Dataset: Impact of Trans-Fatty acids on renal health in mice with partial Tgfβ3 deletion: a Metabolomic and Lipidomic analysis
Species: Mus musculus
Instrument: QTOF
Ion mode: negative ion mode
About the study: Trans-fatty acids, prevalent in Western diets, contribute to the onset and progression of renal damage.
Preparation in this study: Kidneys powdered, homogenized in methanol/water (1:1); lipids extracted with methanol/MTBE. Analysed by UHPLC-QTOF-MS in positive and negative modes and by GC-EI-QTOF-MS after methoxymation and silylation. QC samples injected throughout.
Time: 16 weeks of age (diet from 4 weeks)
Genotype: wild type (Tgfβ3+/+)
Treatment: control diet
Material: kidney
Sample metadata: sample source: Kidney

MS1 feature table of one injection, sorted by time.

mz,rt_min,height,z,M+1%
292.985,7.02,1.1e3,-,-
221.969,7.05,1.2e3,-,-
176.979,7.05,1.2e3,-,-
281.967,7.08,1.5e3,-,-
192.931,7.10,1.2e3,-,-
152.902,7.12,1.1e3,-,-
256.954,7.18,1.7e3,-,-
386.984,7.18,1.4e3,-,-
401.975,7.21,1.2e3,-,-
262.858,7.23,1.3e3,-,-
336.858,7.23,1.2e3,-,-
270.971,7.25,3.5e3,-,-
258.935,7.25,2.2e3,-,-
433.969,7.28,1.3e3,-,-
244.975,7.30,1.6e3,-,-
310.986,7.30,1.0e3,-,-
221.968,7.31,1.3e3,-,-
327.959,7.33,1.0e3,-,-
430.047,7.35,1.1e3,-,-
150.964,7.38,1.1e3,-,-
182.897,7.41,1.4e3,-,-
239.908,7.43,1.3e3,-,-
129.976,7.50,1.3e3,-,-
193.030,7.51,1.3e3,-,-
244.974,7.53,1.5e3,-,-
430.007,7.55,2.4e3,-,-
235.926,7.58,2.5e3,-,-
420.846,7.58,1.2e3,-,-
352.858,7.61,3.2e3,-,-
100.952,7.61,2.0e3,-,-
356.030,7.63,3.2e3,-,-
310.985,7.63,1.2e3,-,-
289.908,7.70,1.1e3,-,-
357.027,7.75,2.0e3,-,-
151.895,7.75,1.1e3,-,-
292.987,7.85,1.1e3,-,-
295.993,7.90,2.2e3,-,-
355.987,7.91,1.9e3,-,-
579.390,7.93,2.0e3,-,-
437.815,7.96,1.2e3,-,-
183.923,7.98,1.0e3,-,-
580.393,7.98,1.0e3,-,-
225.004,8.03,1.4e3,-,-
152.899,8.03,1.4e3,-,-
221.975,8.05,1.3e3,-,-
191.954,8.06,2.7e3,-,-
221.970,8.08,1.3e3,-,-
756.076,8.11,2.1e3,-,-
244.977,8.13,1.2e3,-,-
281.967,8.16,1.4e3,-,-
172.867,8.16,1.3e3,-,-
99.945,8.16,1.3e3,-,-
429.048,8.18,3.0e3,-,-
152.901,8.18,1.1e3,-,-
292.983,8.20,1.1e3,-,-
100.953,8.23,1.7e3,-,-
744.048,8.26,1.8e3,-,-
119.010,8.26,1.0e3,-,-
413.003,8.30,1.7e3,-,-
262.860,8.30,1.6e3,-,-
451.969,8.31,1.2e3,-,-
218.885,8.35,1.0e3,-,-
725.122,8.36,1.7e3,-,-
256.935,8.38,1.8e3,-,-
237.020,8.38,1.2e3,-,-
608.039,8.40,1.6e3,-,-
256.953,8.43,1.6e3,-,-
292.984,8.45,1.0e3,-,-
176.953,8.46,1.1e3,-,-
671.030,8.53,1.1e3,-,-
726.118,8.53,1.0e3,-,-
672.027,8.55,1.2e3,-,-
381.987,8.58,2.6e3,-,-
459.005,8.66,3.8e3,-,-
221.969,8.66,1.3e3,-,-
255.943,8.66,1.2e3,-,-
363.928,8.66,1.2e3,-,-
288.936,8.70,1.3e3,-,-
218.885,8.70,1.1e3,-,-
371.958,8.70,1.0e3,-,-
740.088,8.71,1.0e3,-,-
282.011,8.73,1.9e3,-,-
221.975,8.73,1.3e3,-,-
533.023,8.75,2.8e3,-,-
151.895,8.76,1.2e3,-,-
311.963,8.80,1.4e3,-,-
293.987,8.85,2.8e3,-,-
596.011,8.85,2.0e3,-,-
281.968,8.85,1.3e3,-,-
255.944,8.86,1.2e3,-,-
448.976,8.88,1.6e3,-,-
746.046,8.88,1.5e3,-,-
745.049,8.90,1.2e3,-,-
119.009,8.90,1.0e3,-,-
465.920,8.91,1.2e3,-,-
522.993,8.93,1.2e3,-,-
326.919,8.93,1.0e3,-,-
534.021,8.95,1.8e3,-,-
299.936,8.96,3.9e3,-,-
956.985,8.96,2.1e3,1,73
244.976,8.96,1.3e3,-,-
258.915,8.96,1.0e3,-,-
184.878,8.98,1.0e3,-,-
181.926,9.00,2.3e3,-,-
283.008,9.00,1.1e3,-,-
957.491,9.01,1.8e3,1,35
292.985,9.01,1.1e3,-,-
301.932,9.03,1.6e3,-,-
460.003,9.08,2.6e3,1,33
339.988,9.10,2.9e3,-,-
449.972,9.10,2.1e3,-,-
523.990,9.11,1.4e3,-,-
814.099,9.11,1.2e3,-,-
370.004,9.13,3.0e3,-,-
374.955,9.13,2.9e3,-,-
376.951,9.15,1.5e3,-,-
340.985,9.15,1.5e3,-,-
146.922,9.16,1.3e3,-,-
521.993,9.20,2.6e3,-,-
330.954,9.20,2.2e3,-,-
329.959,9.21,1.6e3,-,-
341.109,9.21,1.1e3,-,-
598.008,9.23,1.2e3,-,-
336.861,9.23,1.0e3,-,-
207.919,9.25,1.2e3,-,-
244.974,9.25,1.1e3,-,-
377.949,9.26,1.0e3,-,-
221.975,9.28,1.2e3,-,-
444.021,9.30,1.2e3,-,-
818.068,9.30,1.2e3,1,74
296.992,9.30,1.1e3,-,-
948.989,9.31,2.7e3,2,105
971.991,9.31,1.2e3,2,75
218.884,9.31,1.1e3,-,-
292.982,9.31,1.1e3,-,-
258.916,9.35,1.1e3,-,-
320.887,9.40,2.6e3,-,-
269.131,9.40,1.4e3,-,-
144.943,9.40,1.0e3,-,-
552.268,9.41,3.3e3,-,-
338.874,9.41,3.3e3,1,17
564.251,9.41,2.2e3,1,33
548.186,9.41,1.8e3,1,41
529.239,9.41,1.2e3,-,-
218.869,9.43,2.2e3,-,-
473.284,9.43,2.0e3,-,-
495.324,9.43,1.8e3,1,31
242.944,9.43,1.6e3,-,-
667.180,9.43,1.3e3,1,46
630.961,9.43,1.3e3,-,-
92.920,9.45,3.9e3,-,-
930.941,9.45,3.4e3,-,-
135.903,9.45,3.2e3,-,-
560.215,9.45,2.6e3,-,-
110.980,9.45,2.6e3,-,-
916.623,9.45,2.2e3,1,76
420.845,9.45,2.0e3,-,-
174.878,9.45,1.8e3,-,-
677.208,9.45,1.7e3,1,58
611.320,9.45,1.5e3,-,-
554.223,9.45,1.4e3,1,36
562.296,9.45,1.3e3,1,40
132.868,9.45,1.3e3,-,-
531.238,9.45,1.3e3,-,-
792.494,9.45,1.1e3,-,-
158.981,9.46,3.2e3,-,-
235.926,9.46,2.9e3,-,-
173.871,9.46,2.5e3,-,-
906.597,9.46,1.7e3,1,74
176.951,9.46,1.5e3,-,-
130.888,9.46,1.3e3,-,-
137.900,9.46,1.3e3,-,-
485.274,9.46,1.2e3,-,-
299.026,9.46,1.1e3,-,-
244.977,9.46,1.1e3,-,-
574.279,9.48,1.1e3,-,-
375.844,9.48,1.0e3,-,-
570.251,9.48,1.0e3,-,-
307.856,9.50,3.8e3,-,-
217.861,9.50,2.8e3,-,-
122.931,9.50,1.2e3,-,-
554.265,9.50,1.2e3,-,-
139.890,9.50,1.1e3,-,-
326.915,9.50,1.0e3,-,-
262.860,9.51,2.1e3,-,-
546.189,9.51,1.7e3,1,45
221.948,9.53,3.7e3,-,-
995.939,9.53,1.8e3,-,-
336.876,9.53,1.2e3,-,-
180.918,9.53,1.1e3,-,-
129.881,9.58,1.8e3,-,-
188.948,9.61,1.0e3,-,-
920.595,9.68,2.8e3,1,60
170.871,9.70,1.2e3,-,-
248.081,9.70,1.0e3,-,-
874.590,9.73,1.2e3,1,59
313.078,9.75,1.0e3,-,-
189.932,9.76,1.6e3,-,-
292.980,9.86,1.2e3,-,-
117.932,9.86,1.1e3,-,-
